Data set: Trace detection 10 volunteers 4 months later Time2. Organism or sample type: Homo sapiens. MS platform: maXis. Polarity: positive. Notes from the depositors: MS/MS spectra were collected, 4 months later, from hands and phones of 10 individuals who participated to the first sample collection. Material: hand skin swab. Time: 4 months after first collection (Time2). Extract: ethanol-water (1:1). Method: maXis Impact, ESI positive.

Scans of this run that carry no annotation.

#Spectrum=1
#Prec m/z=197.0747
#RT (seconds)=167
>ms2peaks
197.078(100)  175.026(31)  129.104(17)  118.038(16)  169.121(16)
193.041(16)  128.037(15)  156.074(14)  111.080(14)  180.113(14)

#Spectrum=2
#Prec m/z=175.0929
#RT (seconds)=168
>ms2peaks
157.084(100)  175.096(38)  158.001(26)  154.052(20)  121.024(19)
152.035(17)  111.079(17)  128.984(17)  131.068(17)  144.055(16)

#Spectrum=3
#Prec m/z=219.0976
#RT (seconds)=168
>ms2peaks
219.102(100)  174.064(29)  201.093(23)  208.063(21)  189.089(19)
107.087(18)  128.969(18)  152.055(16)  169.066(16)  199.082(16)

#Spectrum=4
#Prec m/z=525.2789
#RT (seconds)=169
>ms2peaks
219.098(100)  307.112(66)  523.200(66)  267.159(60)  155.069(57)
281.139(45)  414.136(44)  321.136(43)  517.688(41)  181.049(40)

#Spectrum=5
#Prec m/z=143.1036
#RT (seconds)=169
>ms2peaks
125.094(100)  143.107(66)  97.101(37)  131.978(32)  126.096(28)
83.085(27)  84.964(25)  99.044(25)  131.052(25)  97.121(24)

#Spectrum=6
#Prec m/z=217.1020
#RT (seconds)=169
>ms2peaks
173.079(100)  155.069(36)  119.087(22)  178.073(22)  146.037(21)
120.062(20)  83.049(19)  153.097(18)  158.987(18)  201.084(18)

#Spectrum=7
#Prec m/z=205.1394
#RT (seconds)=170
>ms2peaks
141.089(100)  187.135(68)  97.065(68)  143.988(46)  194.082(45)
197.082(40)  117.037(39)  150.061(38)  124.088(38)  159.122(36)

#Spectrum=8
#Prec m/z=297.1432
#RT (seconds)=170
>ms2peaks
239.085(100)  295.125(100)  227.055(67)  284.050(65)  186.058(63)
237.021(61)  239.043(61)  165.077(60)  207.080(57)  281.173(57)

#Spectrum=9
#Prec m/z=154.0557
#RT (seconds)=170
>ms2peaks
154.059(100)  127.033(20)  141.045(14)  143.060(8)  95.063(6)
109.100(6)  130.053(6)  95.045(6)  119.046(5)  117.932(5)

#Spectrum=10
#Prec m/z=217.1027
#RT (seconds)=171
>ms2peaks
217.105(100)  173.079(28)  155.069(27)  173.112(17)  111.039(16)
213.144(15)  159.083(14)  120.060(14)  139.105(14)  151.942(14)

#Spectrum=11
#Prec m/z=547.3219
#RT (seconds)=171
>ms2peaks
89.059(100)  133.086(97)  177.112(70)  545.198(50)  267.175(33)
353.215(30)  459.279(26)  503.305(26)  525.998(26)  212.073(22)

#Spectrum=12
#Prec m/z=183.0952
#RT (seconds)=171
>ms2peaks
183.097(100)  97.964(76)  141.957(73)  125.986(58)  131.038(58)
159.966(58)  119.035(53)  141.056(50)  102.922(47)  123.044(44)
